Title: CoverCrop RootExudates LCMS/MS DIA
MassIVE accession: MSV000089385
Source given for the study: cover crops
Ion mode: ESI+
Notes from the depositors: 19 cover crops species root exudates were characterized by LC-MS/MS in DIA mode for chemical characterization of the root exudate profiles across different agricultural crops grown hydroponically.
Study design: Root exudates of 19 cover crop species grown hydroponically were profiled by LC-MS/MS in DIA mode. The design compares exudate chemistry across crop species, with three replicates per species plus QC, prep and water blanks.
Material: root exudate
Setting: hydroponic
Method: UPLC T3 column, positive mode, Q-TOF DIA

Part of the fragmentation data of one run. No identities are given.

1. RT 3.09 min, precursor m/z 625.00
strong (>30%): 130.0505 305.1578 84.0447 212.1286 106.0656 100.1124
medium (5-30%): 77.0390 229.1551 393.2472 112.1124 79.0546 124.0763 387.2241 85.0291 306.1619 83.0858 152.0709 114.0918 183.1497 102.0554 307.1657 213.1301 319.1379 131.0540 177.0979 107.0718
weak (<5%): 120.0808 394.2497 208.0617 91.0546 121.0889 122.0964 160.0736 130.1656 83.0600 134.0973

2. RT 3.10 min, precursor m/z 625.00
strong (>30%): 305.1577 130.0503 106.0655 84.0448 212.1286 100.1126
medium (5-30%): 77.0391 393.2475 112.1123 229.1551 387.2242 79.0547 124.0763 306.1615 83.0859 114.0917 152.0709 85.0292 183.1497 307.1655 319.1369 102.0555 177.0986 107.0707 213.1304 120.0812
weak (<5%): 122.0965 394.2499 131.0526 91.0546 208.0617 121.0883 160.0733 388.2279 134.0969 123.0808

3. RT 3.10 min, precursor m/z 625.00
strong (>30%): 305.1579 130.0506 106.0656
medium (5-30%): 84.0448 212.1286 393.2475 77.0389 100.1125 112.1124 387.2241 306.1622 79.0545 124.0763 229.1548 114.0918 307.1656 319.1371 83.0856 152.0709 177.0979 85.0292
weak (<5%): 122.0966 394.2496 120.0804 91.0547 121.0887 183.1494 107.0715 102.0554 208.0615 136.0774 213.1297 160.0734 388.2269 305.3348 160.1114

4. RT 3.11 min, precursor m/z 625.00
strong (>30%): 305.1577
medium (5-30%): 130.0508 393.2473 106.0655 112.1125 306.1614 212.1283 77.0388 84.0448 100.1123 387.2238 79.0544 124.0765 307.1651 114.0915 319.1373 229.1541 177.0976 121.0891
weak (<5%): 122.0962 394.2499 120.0808 83.0858 152.0710 91.0548 208.0615 305.3345 134.0970 136.0763 160.1109 160.0736 123.0801 355.1872 188.1435 293.1005 321.1313

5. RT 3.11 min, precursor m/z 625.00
strong (>30%): 305.1577
medium (5-30%): 393.2474 112.1125 130.0509 306.1614 106.0656 212.1282 77.0390 100.1124 319.1374 114.0917 307.1649 387.2234 84.0447 79.0545 121.0889 394.2493 124.0766 122.0963
weak (<5%): 208.0612 120.0806 177.0978 91.0545 188.1432 305.3343 160.1111 229.1538 83.0857 136.0764 152.0704 355.1866 134.0965 321.1308 159.1044 293.1018 160.0738

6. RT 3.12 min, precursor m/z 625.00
strong (>30%): 305.1578
medium (5-30%): 393.2474 112.1124 306.1617 319.1375 130.0517 114.0917 307.1650 212.1284 121.0889 106.0655 100.1122 122.0961 394.2495 77.0388
weak (<5%): 208.0612 120.0808 188.1434 177.0977 387.2242 91.0546 305.3344 261.1317 160.1113 84.0450 136.0765 123.0808 159.1038 79.0546 293.1009 355.1871 134.0964 124.0768 152.0701 83.0858 321.1301

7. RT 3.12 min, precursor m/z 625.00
strong (>30%): 305.1579
medium (5-30%): 393.2474 112.1125 319.1371 306.1616 130.0523 114.0915 307.1651 121.0890 212.1279 394.2494 122.0960 208.0615 100.1126 188.1438 120.0807
weak (<5%): 261.1318 77.0392 177.0979 305.3346 106.0656 91.0546 136.0766 160.1112 293.1010 159.1039 355.1873 123.0808 152.0704 134.0966 358.2697 321.1322 387.2237 141.0662 138.0920 148.1123

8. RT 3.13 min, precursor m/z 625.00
strong (>30%): 305.1578 393.2473
medium (5-30%): 319.1371 112.1124 306.1613 121.0888 307.1658 114.0917 130.0522 394.2495 122.0963 261.1315 212.1284 208.0613 120.0806 100.1124 188.1429
weak (<5%): 160.1113 91.0546 136.0764 305.3344 177.0978 159.1044 293.1006 355.1867 123.0810 321.1312 152.0710 77.0389 106.0657 141.0660 134.0963 138.0915 234.1489 387.2231 358.2707

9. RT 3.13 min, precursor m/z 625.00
strong (>30%): 305.1581 393.2475
medium (5-30%): 306.1618 319.1372 112.1124 307.1652 121.0887 394.2498 114.0916 122.0963 130.0517 212.1282 208.0614
weak (<5%): 188.1436 120.0808 305.3344 261.1317 100.1123 177.0974 160.1108 91.0545 136.0769 293.1012 159.1044 152.0709 321.1304 134.0967 355.1866 138.0916 123.0800 106.0656 234.1495 77.0389 141.0663 387.2231 128.0676

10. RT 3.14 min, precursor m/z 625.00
strong (>30%): 305.1577 393.2473
medium (5-30%): 306.1624 112.1125 394.2502 319.1371 114.0918 121.0891 307.1649 122.0961 130.0527 208.0612
weak (<5%): 212.1275 188.1433 100.1124 120.0807 321.1296 160.1113 91.0549 159.1039 152.0700 293.1012 177.0981 136.0764 123.0809 261.1311 134.0967 355.1867 141.0667 234.1494 77.0392 138.0919 241.1543 387.2239 106.0661 164.0714

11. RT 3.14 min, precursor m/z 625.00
strong (>30%): 305.1582
medium (5-30%): 393.2476 306.1620 112.1124 394.2504
weak (<5%): 114.0918 307.1626 121.0893 188.1439 208.0614 122.0964 130.0515 212.1280 120.0810 321.1291 100.1125 159.1037 160.1114 319.1375 91.0549 177.0986

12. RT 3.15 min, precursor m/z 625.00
strong (>30%): 305.1574
medium (5-30%): 393.2477 306.1609 112.1125
weak (<5%): 394.2506 114.0917 121.0891 307.1676 122.0963 188.1436 130.0519 208.0614 212.1279 120.0810 100.1125 321.1287

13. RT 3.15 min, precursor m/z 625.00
strong (>30%): 305.1584 393.2476
medium (5-30%): 306.1618 112.1125 394.2504 121.0888 114.0917 122.0963 307.1653 387.2245 130.0518
weak (<5%): 188.1439 212.1285 208.0608 305.3345 120.0809 100.1124 159.1041 293.1009 138.0658 91.0543 177.0980 321.1289 134.0963 160.1113 206.1547 227.1757 136.0768 123.0814 138.0925 141.0663 148.1122 158.0956 152.0697 241.1546 234.1497

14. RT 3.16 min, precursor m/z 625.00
strong (>30%): 305.1577 393.2474
medium (5-30%): 112.1124 394.2502 306.1618 121.0891 122.0961 387.2238 114.0914 293.1003 130.0514 307.1648 212.1280 120.0808 208.0612 227.1756 177.0978 91.0544 188.1433 206.1541
weak (<5%): 100.1125 148.1119 134.0967 138.0651 141.0666 138.0920 136.0764 159.1047 160.1108 123.0801 128.0680 242.1744 305.3344 425.1429 152.0696 106.0654

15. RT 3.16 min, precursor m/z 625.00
strong (>30%): 393.2477 305.1576
medium (5-30%): 112.1126 394.2502 121.0892 122.0964 114.0919 293.1003 227.1756 387.2240 130.0522 120.0812 212.1280 208.0613 306.1624 91.0544 307.1651 206.1542 100.1126 177.0972
weak (<5%): 148.1122 136.0764 138.0919 425.1424 141.0671 134.0966 77.0393 128.0681 371.2653 242.1751 164.0713 123.0793 106.0659 393.4486 160.0734 188.1441

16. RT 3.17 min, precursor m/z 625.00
strong (>30%): 393.2474
medium (5-30%): 112.1123 394.2503 305.1575 114.0918 121.0889 227.1760 122.0961 293.0999 130.0518 212.1279 120.0810 208.0611 387.2240
weak (<5%): 91.0546 177.0972 425.1431 307.1654 138.0916 100.1124 206.1545 371.2651 393.4482 136.0760 148.1121 190.1596 242.1741 123.0802 134.0965 409.2189 164.0712 108.0813 106.0656 77.0391 152.0691 83.0858

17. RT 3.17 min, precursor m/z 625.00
strong (>30%): 393.2476
medium (5-30%): 112.1125 394.2504 114.0918 121.0889 227.1760 122.0964 130.0515 212.1270 120.0810 208.0614 293.1012 305.1578 425.1420 91.0546
weak (<5%): 177.0972 138.0914 100.1124 136.0766 213.1201 307.1663 387.2236 242.1749 371.2658 128.0681 393.4485 123.0802 324.2175 106.0653 164.0714 77.0392 409.2187 134.0964 124.0774 148.1123 190.1593

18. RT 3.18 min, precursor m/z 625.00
strong (>30%): 393.2476 112.1125
medium (5-30%): 394.2506 114.0916 212.1267 121.0890 122.0965 130.0510 227.1760 208.0611 120.0808 425.1421 91.0546 100.1126 213.1196 293.1006 136.0771 138.0914 177.0976 123.0817 357.1523 242.1751 307.1660
weak (<5%): 164.0712 339.1274 128.0680 124.0767 106.0658 380.2149 77.0392 109.0685 134.0965 305.1580 83.0860 79.0546 108.0812

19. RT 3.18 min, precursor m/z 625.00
strong (>30%): 393.2470 112.1122
medium (5-30%): 212.1271 130.0512 394.2499 208.0608 425.1422 122.0960 114.0915 121.0892 120.0806 91.0544 100.1124 357.1524 339.1268 227.1759 177.0969 136.0764 213.1177 307.1659 242.1748 138.0920 123.0811 124.0765 164.0706 128.0675 380.2156 134.0965 106.0659 168.1382 280.1906 83.0858 222.1496 77.0390 160.0430 108.0809

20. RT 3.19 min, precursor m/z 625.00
strong (>30%): 112.1123 393.2467 130.0514 212.1276 425.1421 208.0608 122.0966
medium (5-30%): 114.0917 357.1520 91.0546 339.1269 120.0806 121.0891 100.1122 394.2488 177.0975 136.0765 164.0708 242.1747 138.0919 307.1656 380.2151 123.0803 109.0697 275.1471 213.1241 124.0767 83.0860 152.0690 168.1387 134.0968 160.0429 280.1904 128.0678 77.0389 108.0812

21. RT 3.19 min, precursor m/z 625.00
strong (>30%): 112.1125 393.2473 212.1280 130.0515 425.1426 208.0611
medium (5-30%): 122.0966 100.1122 91.0544 114.0915 120.0806 357.1531 164.0709 242.1744 339.1276 275.1462 136.0762 177.0975 160.0430 307.1663 138.0914 121.0881 380.2149 83.0858 123.0794 394.2495 280.1903 168.1377 128.0673 213.1265 134.0965 115.0538 77.0390 141.0665 108.0815 325.1758

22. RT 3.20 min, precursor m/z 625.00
strong (>30%): 112.1124 425.1417 212.1282 130.0511 208.0614
medium (5-30%): 393.2462 122.0964 100.1124 160.0433 91.0547 120.0803 114.0915 164.0715 275.1467 380.2158 138.0914 136.0766 307.1654 121.0892 177.0976 242.1751 123.0816 357.1530 83.0857 280.1902 283.2389 168.1385 141.0667 325.1768 134.0965 128.0686 162.1277 339.1273 84.0459 222.1496 115.0547

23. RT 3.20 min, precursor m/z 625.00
strong (>30%): 112.1124 425.1422 212.1282 130.0510 208.0611
medium (5-30%): 122.0962 160.0434 393.2463 100.1125 91.0546 275.1468 120.0806 114.0917 138.0915 164.0706 136.0765 380.2153 307.1656 177.0974 123.0795 121.0897 280.1910 109.0699 83.0855 168.1387 242.1744 352.1983 162.1278 325.1772 84.0465 128.0677 283.2387 141.0666 168.0664 160.1099 77.0390

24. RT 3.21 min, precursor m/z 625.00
strong (>30%): 112.1123 425.1420 212.1283 130.0510 208.0611 160.0432 122.0966 393.2460
medium (5-30%): 100.1125 275.1471 91.0545 114.0917 164.0709 120.0809 138.0915 136.0763 380.2158 123.0786 280.1899 177.0976 307.1661 168.1388 121.0889 325.1780 352.1971 83.0857 141.0668 242.1746 162.1279 168.0666 470.3701 182.0817 426.1467 84.0461 127.0859 77.0391

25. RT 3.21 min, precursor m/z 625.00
strong (>30%): 112.1123 425.1418 130.0513 212.1281 208.0609 393.2459 122.0964 275.1468 160.0430 100.1123 380.2154 91.0546
medium (5-30%): 164.0708 114.0917 136.0759 280.1906 470.3699 120.0805 138.0918 307.1660 177.0971 123.0792 325.1773 109.0686 168.1381 242.1747 141.0664 121.0893 182.0815 128.0685 352.1974 168.0672 162.1273 191.1661 134.0968 426.1454

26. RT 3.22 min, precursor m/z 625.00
strong (>30%): 112.1125 425.1421 212.1285 130.0511 208.0610 380.2153 275.1472 393.2465 122.0965 91.0544 114.0917 470.3703
medium (5-30%): 164.0711 100.1126 280.1908 136.0761 160.0431 120.0807 307.1661 177.0975 123.0801 141.0667 168.1388 138.0922 109.0687 325.1777 121.0896 242.1751 426.1461 392.2160 182.0802 191.1666 152.0665 128.0677 162.1277 308.1924

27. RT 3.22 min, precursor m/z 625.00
strong (>30%): 425.1427 112.1124 212.1286 130.0515 208.0613 380.2162 122.0969 275.1472 393.2465 91.0546 114.0917 470.3708 280.1905
medium (5-30%): 100.1123 164.0711 136.0765 120.0807 392.2159 177.0978 307.1665 242.1746 141.0665 123.0803 168.1382 121.0890 191.1667 109.0684 426.1465 325.1767 128.0670 308.1915 138.0920 169.0792 222.1498 152.0672 182.0801

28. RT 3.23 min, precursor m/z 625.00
strong (>30%): 425.1424 112.1124 122.0966 275.1469 208.0610 212.1284 130.0517 393.2455 380.2154 91.0546 114.0918 280.1908
medium (5-30%): 392.2154 470.3703 164.0712 177.0980 100.1125 136.0765 120.0805 222.1495 191.1668 141.0671 426.1459 307.1664 123.0816 242.1750 169.0788 198.1226 168.1385 276.1959 121.0899 115.0548 308.1920 128.0674 325.1770 134.0967

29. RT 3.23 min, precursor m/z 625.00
strong (>30%): 425.1420 122.0966 112.1124 275.1470 393.2454 208.0610 212.1284 130.0517 91.0546 380.2159 280.1905 114.0915 392.2157
medium (5-30%): 222.1491 177.0974 470.3701 136.0764 120.0805 426.1455 191.1668 276.1951 198.1233 164.0713 169.0796 141.0665 100.1123 128.0674 121.0894 242.1739 307.1660 115.0541 168.1384 110.0966 190.1229 108.0807 160.0730

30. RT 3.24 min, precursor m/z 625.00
strong (>30%): 425.1418 122.0967 112.1123 393.2454 275.1468
medium (5-30%): 280.1907 380.2158 114.0915 91.0543 130.0521 392.2153 208.0612 212.1283 177.0978 222.1493 191.1661 426.1457 470.3706 276.1959 120.0807 198.1252 136.0760 169.0797 123.0818 190.1228 100.1128 141.0664 121.0890 164.0708 242.1743 110.0965 128.0682 108.0811 167.0649 134.0966 115.0544

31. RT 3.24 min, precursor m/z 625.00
strong (>30%): 425.1420 112.1124 393.2463 122.0966 275.1470 280.1910 380.2154
medium (5-30%): 91.0545 392.2162 114.0915 198.1235 191.1667 426.1459 130.0520 276.1956 177.0976 208.0613 190.1228 212.1289 120.0805 222.1495 470.3694 169.0806 123.0819 136.0765 141.0665 394.2465 128.0679 242.1732 160.0732 110.0964 108.0810 115.0546 121.0890 148.1123 164.0717

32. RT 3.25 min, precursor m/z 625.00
strong (>30%): 425.1415 112.1122 393.2456 380.2151 275.1464 280.1907 122.0963
medium (5-30%): 91.0544 392.2150 114.0917 191.1666 198.1247 276.1952 426.1454 177.0973 190.1225 120.0810 169.0801 141.0665 394.2469 123.0817 130.0515 121.0889 136.0764 107.0501 110.0965 470.3695 115.0550 208.0609 242.1748 212.1285 108.0808 162.0909 166.0865 160.0741 148.1118

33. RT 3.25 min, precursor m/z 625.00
strong (>30%): 425.1414 393.2461 112.1121 275.1465 380.2152 280.1906
medium (5-30%): 392.2151 91.0548 198.1243 191.1667 122.0964 114.0915 276.1956 426.1455 177.0979 141.0662 394.2483 120.0806 190.1224 107.0507 169.0806 184.0731 110.0964 123.0817 121.0884 470.3696 136.0760 166.0862 242.1737 128.0675 148.1120 134.0962 109.0674 108.0812 180.1019 77.0389

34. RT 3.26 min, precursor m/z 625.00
strong (>30%): 425.1421 393.2468 112.1122 275.1473
medium (5-30%): 280.1910 380.2159 198.1250 91.0546 191.1670 426.1455 392.2161 276.1957 114.0916 141.0665 177.0980 394.2482 184.0739 169.0813 107.0500 470.3703 120.0807 122.0961 110.0966 123.0810 128.0677 121.0890 108.0811 180.1019 134.0965 115.0548 136.0770 148.1125 104.1072 190.1232 147.0812 77.0390

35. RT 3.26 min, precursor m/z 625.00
strong (>30%): 425.1422 393.2469 112.1124
medium (5-30%): 275.1472 280.1918 426.1455 198.1249 380.2159 191.1668 91.0546 141.0664 276.1955 114.0919 392.2152 470.3702 177.0973 394.2490 169.0799 120.0809 266.1855 107.0502 110.0962 184.0740 123.0815 122.0968 115.0538 128.0682 166.0862 108.0815 134.0966 180.1019 363.1636 136.0769 242.1739 121.0887 135.0816

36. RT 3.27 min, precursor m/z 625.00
strong (>30%): 425.1415 393.2465
medium (5-30%): 112.1124 426.1457 280.1911 275.1475 91.0545 141.0664 198.1251 191.1664 380.2158 114.0916 276.1961 169.0789 394.2491 470.3702 177.0975 266.1846 110.0959 441.1118 115.0536 123.0820
weak (<5%): 166.0864 392.2143 120.0806 128.0676 122.0962 134.0968 366.2345 363.1623 107.0497 422.1332 192.1733 108.0809 105.0342 180.1017

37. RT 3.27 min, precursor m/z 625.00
strong (>30%): 425.1418 393.2474
medium (5-30%): 112.1124 426.1452 280.1910 198.1253 91.0545 191.1667 275.1471 141.0665 394.2495 276.1960 169.0796 114.0914 177.0971 380.2150 110.0963 166.0865
weak (<5%): 120.0804 441.1120 115.0540 366.2352 123.0815 363.1637 128.0672 210.1493 105.0339 121.0889 470.3703 122.0968 266.1841 422.1331 180.1020 192.1736 134.0962 108.0810

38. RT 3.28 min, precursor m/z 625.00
strong (>30%): 425.1417 393.2471 112.1124
medium (5-30%): 280.1906 394.2495 426.1448 198.1247 191.1670 91.0546 276.1958 169.0806 141.0662 210.1493 166.0863 177.0979 114.0918 275.1464 366.2350 110.0960 363.1627 123.0818 120.0807 105.0337 128.0669 192.1733 441.1120 160.0738 134.0965 380.2156
weak (<5%): 115.0535 122.0960 135.0826 180.1021 108.0812 77.0391 148.1123

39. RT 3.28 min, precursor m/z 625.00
strong (>30%): 393.2475 425.1422
medium (5-30%): 112.1124 394.2504 280.1911 198.1252 191.1667 426.1457 276.1962 91.0547 210.1495 177.0981 166.0866 363.1642 114.0917 169.0829 105.0342 110.0968 123.0820 141.0672 120.0804
weak (<5%): 366.2348 192.1737 128.0677 160.0744 180.1026 387.2227 135.0824 134.0967 108.0810 162.0914 122.0966 309.0948 121.0888 148.1126 115.0545

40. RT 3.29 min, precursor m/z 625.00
strong (>30%): 393.2478
medium (5-30%): 112.1125 425.1423 280.1918 394.2498 191.1673 198.1253 276.1963 363.1634 91.0546 177.0981 210.1496 166.0867 110.0963 105.0337 114.0920 120.0804 309.0967 387.2242 192.1735 426.1468 123.0811
weak (<5%): 160.0735 162.0915 77.0392 148.1119 109.0890 180.1020 121.0900 281.1933 150.0924 108.0813 122.0961 135.0807 169.0852 248.1657
